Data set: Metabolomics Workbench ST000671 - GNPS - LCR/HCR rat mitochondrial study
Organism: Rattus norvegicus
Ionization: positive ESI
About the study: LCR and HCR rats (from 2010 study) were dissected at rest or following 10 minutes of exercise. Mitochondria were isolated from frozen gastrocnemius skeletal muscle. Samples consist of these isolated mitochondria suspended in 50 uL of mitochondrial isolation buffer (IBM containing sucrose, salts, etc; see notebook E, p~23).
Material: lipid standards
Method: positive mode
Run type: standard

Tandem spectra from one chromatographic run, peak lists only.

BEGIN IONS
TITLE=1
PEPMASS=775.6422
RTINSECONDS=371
184.0732 17
717.5892 100
775.6426 22
END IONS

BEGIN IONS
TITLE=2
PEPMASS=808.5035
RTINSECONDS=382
451.2120 4
451.2332 3
721.4722 40
808.5060 100
END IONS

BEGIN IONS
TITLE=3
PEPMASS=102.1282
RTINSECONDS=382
60.0483 26
60.0838 20
74.1000 2
102.1301 100
END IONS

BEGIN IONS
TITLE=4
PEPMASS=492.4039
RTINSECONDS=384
102.1296 43
475.3031 7
492.4026 100
END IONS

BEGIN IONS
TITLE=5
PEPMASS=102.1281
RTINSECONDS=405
60.0476 16
60.0835 20
102.1297 100
END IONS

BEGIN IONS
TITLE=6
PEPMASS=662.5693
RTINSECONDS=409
100.1132 3
662.5693 100
END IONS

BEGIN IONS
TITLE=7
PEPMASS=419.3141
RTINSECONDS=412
88.1106 5
149.0208 25
298.9146 36
419.3133 100
END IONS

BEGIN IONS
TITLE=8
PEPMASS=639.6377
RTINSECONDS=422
88.1132 18
264.2661 3
264.2760 1
516.5220 3
534.5260 21
540.5298 1
552.5223 5
552.5422 7
639.6401 100
END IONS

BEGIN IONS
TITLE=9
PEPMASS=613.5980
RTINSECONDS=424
59.0666 17
269.9970 2
534.5266 12
536.5276 28
554.5574 13
578.4037 13
613.5942 100
END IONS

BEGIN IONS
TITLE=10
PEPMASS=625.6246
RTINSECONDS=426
264.2604 4
534.5236 54
552.5272 25
625.6263 100
END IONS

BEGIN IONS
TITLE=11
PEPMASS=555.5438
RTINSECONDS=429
264.2675 21
265.2723 44
266.2756 26
267.2838 15
413.2759 9
519.5174 7
519.5334 5
535.5278 7
537.5095 12
537.5349 100
555.5367 51
END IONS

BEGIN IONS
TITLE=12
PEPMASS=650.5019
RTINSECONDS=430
334.2326 6
334.2420 16
534.5109 12
650.5065 100
END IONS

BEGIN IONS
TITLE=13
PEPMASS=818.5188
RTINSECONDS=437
445.2031 7
715.4564 14
758.5008 100
818.5190 35
END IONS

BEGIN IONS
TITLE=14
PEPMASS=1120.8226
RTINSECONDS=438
184.0763 7
543.1849 2
762.5780 21
762.6047 17
762.6164 19
763.5981 37
784.5827 18
1120.8187 100
END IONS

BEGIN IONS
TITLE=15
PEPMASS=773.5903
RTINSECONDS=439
184.0784 8
521.2305 7
725.5054 8
730.4171 11
762.5952 100
END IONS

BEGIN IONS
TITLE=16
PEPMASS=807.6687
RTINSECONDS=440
579.5330 100
580.5370 11
720.5562 76
720.5920 13
END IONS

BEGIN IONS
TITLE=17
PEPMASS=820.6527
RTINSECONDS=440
184.0738 11
762.5980 100
820.6560 25
END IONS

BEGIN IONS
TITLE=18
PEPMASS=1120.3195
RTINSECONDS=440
184.0793 4
762.6125 30
763.6138 4
784.6029 9
1120.3184 100
END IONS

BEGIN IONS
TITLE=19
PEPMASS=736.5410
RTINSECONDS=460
74.0993 7
431.2897 4
579.5170 2
663.4507 18
736.5385 100
END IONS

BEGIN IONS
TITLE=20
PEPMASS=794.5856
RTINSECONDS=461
132.1329 24
132.1430 100
475.0186 14
699.2918 49
END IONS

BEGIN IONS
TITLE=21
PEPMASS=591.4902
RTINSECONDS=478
59.0627 1
201.1126 2
251.1318 1
309.0492 4
531.2061 12
531.3036 2
533.3324 9
591.4983 100
END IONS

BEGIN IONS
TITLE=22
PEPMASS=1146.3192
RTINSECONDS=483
207.0377 1
221.0888 2
267.0006 1
281.0495 7
295.1006 1
341.0249 5
355.0701 13
371.1005 12
415.0278 1
429.0886 10
445.1169 8
445.1349 2
503.1039 3
519.1184 3
519.1486 1
577.1078 1
1111.2435 1
1111.2791 10
1111.3254 2
1146.3259 100
END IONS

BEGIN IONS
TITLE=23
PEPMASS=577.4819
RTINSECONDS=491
163.1081 3
191.1071 1
413.2490 1
413.2685 6
413.2809 2
448.2636 2
461.3979 6
517.2667 2
517.2860 6
517.4603 18
577.4826 100
END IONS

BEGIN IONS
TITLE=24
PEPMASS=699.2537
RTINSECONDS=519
207.0353 4
221.0864 8
222.0835 4
295.1052 7
296.1045 6
369.1241 4
370.1219 7
579.5404 10
601.5183 14
682.2168 9
699.2571 100
END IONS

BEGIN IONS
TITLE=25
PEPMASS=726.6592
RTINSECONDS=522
88.1142 13
453.3639 5
685.4354 9
726.6509 100
END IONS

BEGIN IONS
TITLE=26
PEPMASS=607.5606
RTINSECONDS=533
607.2920 3
607.3210 2
607.3692 15
607.3997 7
607.4443 16
607.5696 100
END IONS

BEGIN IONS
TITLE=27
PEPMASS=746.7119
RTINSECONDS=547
88.1146 3
89.1128 1
102.1269 3
102.1388 1
680.6303 4
686.4440 1
686.6363 5
746.7116 100
END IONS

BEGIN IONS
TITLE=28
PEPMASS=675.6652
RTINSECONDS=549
360.3523 24
640.6286 100
658.6384 4
675.6659 17
END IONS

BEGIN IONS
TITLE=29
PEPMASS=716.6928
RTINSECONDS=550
59.0620 10
265.1971 1
356.9757 3
446.2037 1
609.2667 2
699.5372 1
716.6926 100
END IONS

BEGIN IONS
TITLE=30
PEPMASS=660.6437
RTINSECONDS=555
361.3404 7
362.3593 5
641.6012 5
642.6319 100
642.6636 14
END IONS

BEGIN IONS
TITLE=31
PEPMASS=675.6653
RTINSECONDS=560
360.3524 14
640.6295 100
675.6663 20
END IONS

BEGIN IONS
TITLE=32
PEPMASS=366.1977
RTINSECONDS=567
88.1138 48
279.0942 100
331.9464 17
348.9758 10
END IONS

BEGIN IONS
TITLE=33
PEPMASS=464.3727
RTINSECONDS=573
74.0987 44
88.1134 5
464.3744 100
END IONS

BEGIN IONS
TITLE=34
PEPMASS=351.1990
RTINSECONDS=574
254.8692 100
254.8827 29
272.8843 74
279.8978 30
290.8929 15
297.9061 15
332.9027 16
334.0006 16
END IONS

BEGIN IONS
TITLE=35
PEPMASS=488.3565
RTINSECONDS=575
88.1114 16
277.2229 58
359.2131 44
469.9577 100
471.3368 63
END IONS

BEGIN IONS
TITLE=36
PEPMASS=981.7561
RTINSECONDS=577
291.2314 7
656.4965 9
963.7338 4
964.7326 100
981.7565 28
END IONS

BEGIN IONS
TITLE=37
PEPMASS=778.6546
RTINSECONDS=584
193.0150 4
221.0484 14
237.0393 5
461.2924 4
473.3322 23
489.3214 5
718.4677 4
725.6153 10
743.6229 94
761.6426 14
778.6560 100
END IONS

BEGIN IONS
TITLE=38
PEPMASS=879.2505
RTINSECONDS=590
223.0646 4
267.0028 2
281.0497 10
297.0818 4
341.0088 1
341.0222 7
355.0710 24
356.0706 8
371.1028 26
372.1021 10
429.0823 11
445.1194 9
879.2544 100
END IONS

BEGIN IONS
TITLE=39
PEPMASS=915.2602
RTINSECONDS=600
281.0476 4
355.0682 52
371.1019 53
445.1305 53
915.2723 100
END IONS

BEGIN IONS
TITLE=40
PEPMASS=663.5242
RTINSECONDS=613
88.1138 5
102.1283 18
383.1315 10
439.1998 19
495.2668 100
551.3278 74
562.3885 13
576.4005 19
576.4259 57
603.2568 10
607.3910 81
607.4164 7
663.5190 41
END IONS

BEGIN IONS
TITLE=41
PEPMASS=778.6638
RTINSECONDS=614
116.1436 4
193.0194 6
221.0471 23
461.2928 7
473.3298 19
725.6096 7
743.6194 84
761.6076 5
761.6383 10
778.6530 100
END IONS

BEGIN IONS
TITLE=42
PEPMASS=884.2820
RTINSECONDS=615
579.8164 32
580.8257 39
581.8465 8
611.8759 4
612.8828 2
612.8975 6
884.2943 100
END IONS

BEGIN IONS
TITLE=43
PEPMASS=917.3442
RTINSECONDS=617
611.8796 5
612.8849 54
613.8917 30
614.8956 3
917.3444 100
END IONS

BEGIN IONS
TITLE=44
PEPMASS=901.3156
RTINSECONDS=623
596.8501 10
596.8694 7
597.8405 5
597.8672 11
612.8880 24
613.8928 91
901.3164 100
END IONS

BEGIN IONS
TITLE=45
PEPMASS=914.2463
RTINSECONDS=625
608.8604 12
609.8670 88
610.8724 100
611.8792 78
612.8842 44
613.8907 17
END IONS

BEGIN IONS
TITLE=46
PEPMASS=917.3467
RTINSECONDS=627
611.8790 11
612.8854 97
613.8924 58
614.8956 6
917.3447 100
END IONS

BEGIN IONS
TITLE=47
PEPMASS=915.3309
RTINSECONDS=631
609.8687 3
610.8723 28
611.8792 30
612.8855 17
613.8901 6
915.3328 100
END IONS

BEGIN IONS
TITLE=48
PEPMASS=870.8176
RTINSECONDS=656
579.5428 2
580.5151 6
580.5438 15
581.5344 33
582.5418 41
583.5464 20
868.0601 2
870.8276 100
END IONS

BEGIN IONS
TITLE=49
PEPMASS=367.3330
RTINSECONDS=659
88.1114 8
93.0738 4
104.9977 5
105.0317 8
161.1360 9
196.9468 4
201.0473 6
202.9661 4
203.0521 6
227.0337 9
241.1979 7
263.0045 7
263.0199 24
263.0434 7
279.0950 17
280.0976 53
280.2025 5
307.0002 21
322.9667 11
367.3355 100
END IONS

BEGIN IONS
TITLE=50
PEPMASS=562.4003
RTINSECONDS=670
88.1115 10
562.3981 100
END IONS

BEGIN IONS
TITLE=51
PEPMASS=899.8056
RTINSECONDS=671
629.5577 1
899.8066 100
END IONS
